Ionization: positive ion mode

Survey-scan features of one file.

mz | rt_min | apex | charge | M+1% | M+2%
577.178 | 11.48 | 2.9e1 | - | - | -
1067.350 | 11.48 | 2.6e1 | - | - | -
1033.402 | 11.48 | 2.4e1 | - | - | -
1006.431 | 11.48 | 2.3e1 | 1 | 68 | -
481.770 | 11.48 | 1.8e1 | - | - | -
471.125 | 11.48 | 6.6e1 | - | - | -
1459.720 | 11.48 | 3.4e1 | - | - | -
241.185 | 11.48 | 3.0e1 | - | - | -
991.411 | 11.48 | 2.6e1 | - | - | -
1025.505 | 11.49 | 7.9e1 | 1 | 85 | -
1065.357 | 11.49 | 3.4e1 | - | - | -
507.240 | 11.50 | 8.3e1 | - | - | -
392.168 | 11.50 | 4.4e1 | - | - | -
410.178 | 11.50 | 3.9e1 | - | - | -
541.739 | 11.51 | 2.0e1 | - | - | -
524.276 | 11.52 | 4.5e1 | - | - | -
1078.445 | 11.52 | 3.0e1 | - | - | -
1569.672 | 11.52 | 1.5e1 | - | - | -
413.189 | 11.53 | 3.4e1 | - | - | -
575.209 | 11.53 | 2.1e1 | - | - | -
992.517 | 11.53 | 5.7e1 | - | - | -
993.506 | 11.53 | 4.9e1 | - | - | -
1020.517 | 11.53 | 1.9e1 | - | - | -
287.619 | 11.54 | 7.3e1 | 2 | 32 | -
288.620 | 11.54 | 6.0e1 | - | - | -
1042.566 | 11.54 | 4.9e1 | - | - | -
619.217 | 11.54 | 4.7e1 | - | - | -
1066.540 | 11.54 | 4.3e1 | - | - | -
287.113 | 11.54 | 3.4e1 | - | - | -
558.262 | 11.54 | 2.4e1 | - | - | -
576.226 | 11.54 | 2.2e1 | - | - | -
1061.552 | 11.55 | 8.1e1 | - | - | -
549.260 | 11.55 | 6.3e1 | - | - | -
806.894 | 11.55 | 4.7e1 | - | - | -
1092.500 | 11.55 | 3.4e1 | - | - | -
100.517 | 11.55 | 2.3e1 | - | - | -
971.462 | 11.55 | 2.2e1 | - | - | -
335.146 | 11.55 | 2.1e1 | - | - | -
1030.513 | 11.55 | 1.9e1 | - | - | -
615.218 | 11.55 | 1.8e1 | - | - | -
130.969 | 11.55 | 1.7e1 | - | - | -
278.613 | 11.56 | 2.4e1 | - | - | -
474.192 | 11.56 | 1.6e1 | - | - | -
545.761 | 11.57 | 8.2e1 | - | - | -
544.754 | 11.57 | 4.9e1 | - | - | -
574.207 | 11.57 | 3.1e1 | - | - | -
1087.480 | 11.57 | 2.8e1 | - | - | -
572.214 | 11.58 | 2.3e1 | - | - | -
128.957 | 11.58 | 2.2e1 | - | - | -
601.216 | 11.58 | 5.1e1 | - | - | -
1046.588 | 11.58 | 2.7e1 | - | - | -
633.155 | 11.59 | 7.5e1 | 1 | 43 | -
601.225 | 11.59 | 5.6e1 | - | - | -
1149.418 | 11.59 | 5.0e1 | - | - | -
632.154 | 11.59 | 4.6e1 | - | - | -
569.199 | 11.60 | 7.7e1 | - | - | -
597.267 | 11.60 | 7.4e1 | - | - | -
423.253 | 11.60 | 3.8e1 | - | - | -
1083.444 | 11.60 | 3.5e1 | - | - | -
431.178 | 11.60 | 3.4e1 | - | - | -
636.167 | 11.60 | 3.1e1 | - | - | -
143.961 | 11.60 | 2.0e1 | - | - | -
471.195 | 11.61 | 6.6e1 | - | - | -
262.221 | 11.61 | 6.2e1 | - | - | -
800.371 | 11.61 | 5.5e1 | 2 | 109 | -
542.743 | 11.61 | 5.3e1 | - | - | -
553.247 | 11.61 | 4.4e1 | - | - | -
263.230 | 11.61 | 2.6e1 | - | - | -
469.202 | 11.61 | 2.0e1 | - | - | -
115.966 | 11.61 | 1.7e1 | - | - | -
243.204 | 11.62 | 6.1e1 | - | - | -
405.241 | 11.62 | 3.8e1 | - | - | -
610.203 | 11.62 | 3.4e1 | - | - | -
929.349 | 11.62 | 2.7e1 | - | - | -
554.243 | 11.62 | 2.4e1 | - | - | -
229.144 | 11.62 | 2.2e1 | - | - | -
243.208 | 11.63 | 8.1e1 | - | - | -
573.202 | 11.63 | 3.6e1 | - | - | -
1165.451 | 11.63 | 1.6e1 | - | - | -
511.227 | 11.64 | 6.7e1 | - | - | -
571.208 | 11.64 | 5.3e1 | - | - | -
309.198 | 11.64 | 4.2e1 | - | - | -
534.303 | 11.64 | 4.2e1 | - | - | -
311.018 | 11.64 | 3.3e1 | - | - | -
407.172 | 11.64 | 2.8e1 | - | - | -
617.216 | 11.64 | 2.7e1 | - | - | -
492.281 | 11.64 | 2.6e1 | - | - | -
409.173 | 11.64 | 1.5e1 | - | - | -
488.230 | 11.64 | 1.5e1 | - | - | -
158.007 | 11.64 | 1.7e1 | - | - | -
115.972 | 11.67 | 1.8e1 | - | - | -
128.959 | 11.68 | 1.9e1 | - | - | -
113.969 | 11.69 | 3.5e1 | - | - | -
620.250 | 11.69 | 3.0e1 | - | - | -
112.524 | 11.69 | 1.8e1 | - | - | -
580.245 | 11.70 | 3.4e1 | - | - | -
184.982 | 11.70 | 2.6e1 | - | - | -
583.378 | 11.72 | 2.0e1 | - | - | -
335.139 | 11.73 | 4.7e1 | - | - | -
333.144 | 11.73 | 3.2e1 | - | - | -
115.967 | 11.73 | 1.6e1 | - | - | -
353.158 | 11.74 | 3.3e1 | - | - | -
355.153 | 11.74 | 1.5e1 | - | - | -
521.317 | 11.75 | 1.8e1 | - | - | -
1103.468 | 11.75 | 3.2e1 | - | - | -
504.246 | 11.77 | 3.0e1 | - | - | -
143.966 | 11.78 | 2.8e1 | - | - | -
1102.477 | 11.79 | 2.2e1 | - | - | -
112.519 | 11.79 | 1.5e1 | - | - | -
546.357 | 11.80 | 2.2e1 | - | - | -
1103.958 | 11.80 | 3.2e1 | - | - | -
337.258 | 11.80 | 2.6e1 | - | - | -
494.295 | 11.80 | 2.3e1 | - | - | -
1102.949 | 11.81 | 2.8e1 | - | - | -
139.992 | 11.82 | 3.9e1 | - | - | -
140.994 | 11.82 | 2.6e1 | - | - | -
313.264 | 11.83 | 3.2e1 | - | - | -
186.959 | 11.85 | 2.6e1 | - | - | -
929.356 | 11.86 | 1.7e1 | - | - | -
101.073 | 11.87 | 1.5e1 | - | - | -
184.985 | 11.88 | 2.4e1 | - | - | -
560.160 | 11.90 | 3.4e1 | - | - | -
115.969 | 11.91 | 2.2e1 | - | - | -
1013.465 | 11.91 | 1.9e1 | - | - | -
143.962 | 11.91 | 2.9e1 | - | - | -
563.161 | 11.91 | 2.8e1 | - | - | -
433.212 | 11.94 | 6.0e1 | - | - | -
455.192 | 11.94 | 2.6e1 | - | - | -
130.969 | 11.94 | 1.6e1 | - | - | -
520.307 | 11.95 | 2.2e1 | - | - | -
139.994 | 11.96 | 4.1e1 | - | - | -
128.958 | 11.96 | 2.0e1 | - | - | -
279.229 | 11.97 | 1.9e1 | - | - | -
223.983 | 11.97 | 1.6e1 | - | - | -
140.998 | 11.97 | 1.5e1 | - | - | -
839.411 | 11.97 | 1.5e1 | - | - | -
545.349 | 11.99 | 5.8e1 | 1 | 50 | -
186.956 | 11.99 | 2.3e1 | - | - | -
158.003 | 12.01 | 2.6e1 | - | - | -
672.377 | 12.02 | 3.4e1 | - | - | -
277.206 | 12.04 | 4.2e1 | - | - | -
113.969 | 12.04 | 3.9e1 | - | - | -
143.967 | 12.04 | 3.0e1 | - | - | -
331.277 | 12.04 | 2.9e1 | 1 | 33 | -
184.983 | 12.05 | 2.9e1 | - | - | -
113.019 | 12.05 | 2.6e1 | - | - | -
112.522 | 12.05 | 2.2e1 | - | - | -
677.327 | 12.06 | 5.1e1 | - | - | -
433.213 | 12.06 | 2.5e1 | - | - | -
223.989 | 12.06 | 1.6e1 | - | - | -
357.247 | 12.07 | 5.1e1 | - | - | -
401.271 | 12.07 | 4.9e1 | - | - | -
379.283 | 12.07 | 2.1e1 | - | - | -
651.205 | 12.09 | 1.5e1 | - | - | -
113.018 | 12.11 | 1.9e1 | - | - | -
158.963 | 12.12 | 4.9e1 | - | - | -
476.249 | 12.13 | 3.4e1 | - | - | -
503.246 | 12.13 | 2.5e1 | - | - | -
652.181 | 12.13 | 1.5e1 | - | - | -
1050.516 | 12.14 | 3.2e1 | 1 | 38 | -
262.137 | 12.14 | 2.0e1 | - | - | -
277.175 | 12.15 | 7.7e1 | - | - | -
949.542 | 12.15 | 3.6e1 | - | - | -
184.982 | 12.16 | 2.6e1 | - | - | -
619.244 | 12.17 | 7.0e1 | - | - | -
598.256 | 12.17 | 6.1e1 | - | - | -
297.134 | 12.17 | 3.5e1 | - | - | -
581.277 | 12.19 | 4.3e1 | - | - | -
653.180 | 12.19 | 2.5e1 | - | - | -
113.017 | 12.19 | 1.5e1 | - | - | -
261.218 | 12.19 | 3.1e1 | - | - | -
577.378 | 12.19 | 1.5e1 | - | - | -
130.971 | 12.19 | 1.5e1 | - | - | -
314.020 | 12.19 | 1.5e1 | - | - | -
111.525 | 12.20 | 3.0e1 | - | - | -
296.135 | 12.20 | 2.4e1 | - | - | -
524.761 | 12.20 | 2.0e1 | - | - | -
545.346 | 12.21 | 4.3e1 | - | - | -
497.899 | 12.21 | 3.1e1 | - | - | -
941.436 | 12.21 | 2.8e1 | - | - | -
537.293 | 12.22 | 1.6e1 | - | - | -
480.283 | 12.23 | 4.9e1 | - | - | -
141.963 | 12.23 | 4.0e1 | - | - | -
145.956 | 12.23 | 1.6e1 | - | - | -
158.007 | 12.24 | 2.5e1 | - | - | -
415.201 | 12.24 | 6.6e1 | - | - | -
277.209 | 12.25 | 4.3e1 | - | - | -
141.002 | 12.26 | 2.2e1 | - | - | -
433.213 | 12.27 | 6.9e1 | - | - | -
261.213 | 12.27 | 2.8e1 | - | - | -
115.968 | 12.27 | 2.2e1 | - | - | -
335.246 | 12.28 | 6.8e1 | - | - | -
295.216 | 12.28 | 1.9e1 | - | - | -
158.963 | 12.29 | 4.2e1 | - | - | -
184.985 | 12.29 | 3.4e1 | - | - | -
101.077 | 12.30 | 1.7e1 | - | - | -
143.965 | 12.30 | 4.0e1 | - | - | -
223.990 | 12.30 | 1.5e1 | - | - | -
156.992 | 12.31 | 1.6e1 | - | - | -
158.965 | 12.33 | 3.8e1 | - | - | -
